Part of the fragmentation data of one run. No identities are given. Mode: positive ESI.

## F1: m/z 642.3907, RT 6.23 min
strong (>30%): 136.0782 150.0920 159.0872 166.0918 168.1043 180.1082 209.1107 210.1151 254.1564 261.1243 275.1822 291.1747 335.2067
medium (5-30%): 64.9164 111.0693 125.0655 126.0925 167.1202 177.1125 182.0810 195.1167 204.0804 230.1247 273.1627 275.1419 293.1894 302.1653 568.3283

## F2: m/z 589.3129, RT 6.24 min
strong (>30%): 297.1281 464.2264 465.2322 466.2387
medium (5-30%): 124.0862 126.0946 133.0918 173.0991 174.1022 180.1069 183.1501 187.0729 187.1095 298.1322 299.1406 300.1794 301.1601 343.1683 404.1942 405.2072 406.2241 419.2280 420.2315 462.2098 463.2134 465.2748 467.2479 589.3112

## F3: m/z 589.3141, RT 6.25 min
strong (>30%): 297.1285 464.2270 465.2293
medium (5-30%): 133.0836 195.0918 201.0899 207.1186 298.1340 299.1450 346.1978 348.2099 361.2197 377.2363 404.2043 410.2135 419.2303 420.2272 421.2517 462.2130 463.2146 464.0680 464.2958 466.2427 466.3289 507.1426 535.5614 589.3116
weak (<5%): 587.3025

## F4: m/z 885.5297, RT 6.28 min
strong (>30%): 885.5313
medium (5-30%): 108.0587 133.0678 157.0949 182.0649 187.1178 191.0743 204.0945 215.1419 247.0759 265.1398 267.1459 344.1732 368.2828 422.0875 466.2448 473.2163 555.3558 595.3909 605.6848 622.2188 664.5251 713.4960 719.3486 761.4583 762.4778 769.6410 832.1328

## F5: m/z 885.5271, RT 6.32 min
strong (>30%): 885.5318
medium (5-30%): 184.0764 188.0763 229.1164 243.1358 245.1484 258.1834 277.0904 284.1797 301.1176 343.1743 354.2245 407.2442 461.1470 468.2658 488.4885 513.2825 543.3072 615.2166 615.2806 665.3851 676.7651 707.0160 721.3747 760.4426 761.4590 806.3024 883.5124

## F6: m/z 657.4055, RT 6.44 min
strong (>30%): 263.1429
medium (5-30%): 101.0700 166.0948 187.1483 197.1325 215.1446 217.1365 242.1532 243.1585 257.1263 263.1856 264.1446 285.1856 308.1931 328.2288 343.2094 345.2551 353.1914 355.2410 356.2419 370.2135 456.2844 483.2916 569.3755 586.4188
weak (<5%): 120.0890 146.0953 261.7986

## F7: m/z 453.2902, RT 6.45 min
strong (>30%): 453.2888
medium (5-30%): 119.0919 126.0943 132.0787 143.1217 165.0277 175.0105 180.1007 181.0539 183.2304 187.1456 206.0467 208.1004 210.1413 224.0841 256.1367 271.1171 325.1547 325.2592 341.2325 343.2185 351.2570 385.1677 386.1868 393.2631 394.2691 396.2030 451.2812

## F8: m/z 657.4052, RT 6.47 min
strong (>30%): 263.1427
medium (5-30%): 102.0763 126.0944 166.0860 169.1370 187.1493 197.1340 215.1453 227.1766 240.1050 242.1555 243.1976 264.1490 265.1478 310.2215 328.2260 353.1893 354.1846 355.2428 370.2139 371.2213 422.2704 439.2652 453.2448 456.2894 482.2599 484.2972 570.3822

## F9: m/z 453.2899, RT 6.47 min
strong (>30%): 453.2896
medium (5-30%): 106.9682 124.1068 133.1071 159.1206 175.1270 180.1060 187.1471 196.0881 198.0958 226.0614 227.2195 242.1541 313.1051 320.6774 323.2026 331.1557 347.1296 351.2530 354.2206 357.6521 367.7172 375.2601 381.7016 393.2621 393.3331 394.2749 396.2162

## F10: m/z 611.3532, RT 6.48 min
strong (>30%): 150.0943 168.1048 275.1804 293.1909
medium (5-30%): 108.0819 120.0788 126.0946 166.0879 169.1086 180.1028 276.1818 294.1910
weak (<5%): 148.0774 151.0968 233.1708

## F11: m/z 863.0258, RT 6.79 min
strong (>30%): 187.1460 203.1421 215.1413 217.1358 219.1488 228.1358 242.1487 243.1553 245.1301 257.1270 313.1937 328.2227 331.2013 344.1998 355.2376 361.2291 370.2143 456.2892 472.2575 473.2633 483.2982 674.3906 675.4031 698.4353 825.4888
medium (5-30%): 224.1537 247.1386 570.3665

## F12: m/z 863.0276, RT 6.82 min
strong (>30%): 203.1414 215.1404 217.1374 228.1373 242.1540 245.1311 313.1909 331.2003 344.2025 361.2254 370.2095 456.2839 472.2609 473.2559 473.2830 483.2953 674.3902
medium (5-30%): 187.1450 197.1304 214.1570 217.1704 316.1986 325.1879 611.3574 648.3900 675.3987 698.4423 787.5049

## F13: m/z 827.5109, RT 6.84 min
strong (>30%): 101.0716 187.1466 217.1345 228.1348 242.1506 243.1394 244.1413 245.1302 260.1596 316.2070 344.2032 456.2863 472.2606 483.2964 603.3539
medium (5-30%): 132.1027 181.0486 199.1782 225.1291 345.1989 359.2297 372.2642 437.2990 552.3442 585.3370 597.3660 680.4201 825.4778

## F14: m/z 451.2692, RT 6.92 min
strong (>30%): 451.2684
medium (5-30%): 112.0903 131.0922 145.1029 147.0803 153.0654 184.0768 187.1497 191.0373 213.1612 215.1820 218.0262 227.1833 275.0744 278.1004 289.1808 309.2559 310.2584 316.2078 323.2523 342.0960 349.2408 355.2715 373.2282 389.2235 443.4128 444.7238 449.2473

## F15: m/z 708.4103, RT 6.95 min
strong (>30%): 708.4130
medium (5-30%): 146.0604 159.0921 169.0514 171.0685 191.1197 198.1852 214.0963 224.1140 226.1768 241.1418 274.9898 284.1267 287.1460 336.2315 389.2352 438.2184 449.1774 466.2091 467.2095 468.2156 494.2104 497.1445 545.3358 549.7457 564.7231 657.8150 691.4005

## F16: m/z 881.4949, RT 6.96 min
strong (>30%): 263.1407
medium (5-30%): 147.0393 181.0451 203.1074 205.0934 221.1293 226.1171 229.1444 233.1729 249.1239 259.1969 293.1797 323.1486 362.2154 371.2054 396.1427 415.1134 449.1530 484.2433 489.7177 527.1412 562.9956 577.7641 591.0748 611.3584 753.7267 823.3712 853.9683

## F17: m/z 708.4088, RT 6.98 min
strong (>30%): 146.0611 708.4136
medium (5-30%): 129.1046 136.0740 145.0287 198.1828 234.1117 282.1109 299.1412 310.1693 311.1837 321.1581 322.1680 336.1512 344.1615 371.2282 387.1844 396.2231 438.2156 439.2325 466.2126 467.2178 483.2383 535.7604 650.3721 666.3833 680.4276 706.3973

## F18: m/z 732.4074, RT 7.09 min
strong (>30%): 732.4103
medium (5-30%): 112.0876 146.0576 168.8697 173.1037 218.1395 222.1857 235.1093 240.1185 279.1368 280.1336 282.1067 285.1373 321.1574 328.1365 360.1516 383.1084 407.1809 424.1858 466.2076 467.2130 481.1228 483.2387 484.2355 559.5644 593.5778 680.2897 716.4045

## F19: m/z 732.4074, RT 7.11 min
strong (>30%): 732.4020
medium (5-30%): 112.0894 120.0825 146.0587 202.1331 203.1030 215.1366 222.1839 231.1329 250.1811 277.1452 278.0802 279.1368 296.1572 305.1054 321.1635 357.3755 438.2122 447.1815 449.1770 466.2073 467.2194 593.3600 605.2456 690.3982 702.8557 704.4017 730.4017

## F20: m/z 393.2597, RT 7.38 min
strong (>30%): 393.2602
medium (5-30%): 107.0878 109.1005 123.0638 129.0692 147.1170 149.1359 151.0472 159.1513 161.0629 172.1007 173.1312 175.1513 177.1253 189.1206 199.1483 201.1623 215.1767 245.1034 248.1188 268.0640 268.1714 283.1400 309.2577 312.2137 333.2365 356.2561 357.2021

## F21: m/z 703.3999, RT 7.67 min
strong (>30%): 279.1343
medium (5-30%): 124.0737 129.1057 148.0719 161.1361 165.0694 200.0921 271.0732 272.0756 276.1399 277.0325 280.1358 316.1778 333.9265 430.3382 431.3468 437.1880 453.3224 460.5244 496.1230 519.4991 531.1943 539.3942 571.2623 593.9118 655.8247 692.9567 701.3331

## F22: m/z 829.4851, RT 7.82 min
strong (>30%): 437.1909
medium (5-30%): 413.2637 435.2131 435.3434 437.2646 438.1978 439.1955
weak (<5%): 129.1038 243.1777 357.2673 391.2740 440.3638 532.5461

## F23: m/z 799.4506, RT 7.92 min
strong (>30%): 409.1727 410.1736 413.2669
medium (5-30%): 125.1363 187.0758 309.1164 355.2588 373.2684 375.2820 387.1852 391.2822 407.2334 411.1871 414.2763 545.2444 594.3858
weak (<5%): 120.0860 127.0178 221.1676 313.1924 331.1367 437.2407 509.1601 552.2934 556.1409 564.2943 605.3885 653.6367

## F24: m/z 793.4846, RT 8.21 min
strong (>30%): 437.1925 438.1953
medium (5-30%): 379.2791 439.1965
weak (<5%): 380.2845

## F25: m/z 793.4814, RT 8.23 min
strong (>30%): 437.1940
medium (5-30%): 379.2798 380.2843 438.1964 439.1994

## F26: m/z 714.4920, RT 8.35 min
strong (>30%): 282.2785
medium (5-30%): 211.2063 252.2677 283.2816 300.2881 437.1907

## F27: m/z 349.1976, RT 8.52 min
strong (>30%): 123.0465 349.1960
medium (5-30%): 95.0819 129.1073 133.0638 137.0472 144.0789 145.0663 156.0866 159.0808 162.0985 163.0718 165.0781 168.1957 181.0111 187.1109 187.1463 196.0548 207.1798 210.8784 212.1099 229.1107 229.1382 262.1538 291.0880 291.9705 317.1851 342.3139

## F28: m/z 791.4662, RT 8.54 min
strong (>30%): 377.2657 437.1919
medium (5-30%): 378.2685 379.2814 438.1948 439.1980

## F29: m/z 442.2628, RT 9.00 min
strong (>30%): 155.0098
medium (5-30%): 98.9864 131.0686 156.0115 165.0903 173.0176 229.0499 329.2173
weak (<5%): 57.9720 119.0848 120.0810 121.1047 137.1323 146.0759 154.0621 159.0084 180.0979 184.0730 187.1428 219.1327 273.0985 297.3175 301.1204 319.1890 323.2574 396.9691 440.3019

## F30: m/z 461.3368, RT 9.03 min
strong (>30%): 141.0657 461.3354
medium (5-30%): 82.9047 95.0841 107.0815 109.0997 116.0381 121.1018 135.1152 142.0728 145.0089 157.1093 165.0943 176.9942 184.0435 192.1451 195.0023 203.1770 205.1198 211.1591 238.0780 249.1878 251.0315 285.1371 290.2847 302.2185 308.0378 444.2772

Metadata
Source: Homo sapiens
Acquired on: maXis
Study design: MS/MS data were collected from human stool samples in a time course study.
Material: stool
Method: maXis instrument, MS/MS
Data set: Human Stool Study from Human Stool
Repository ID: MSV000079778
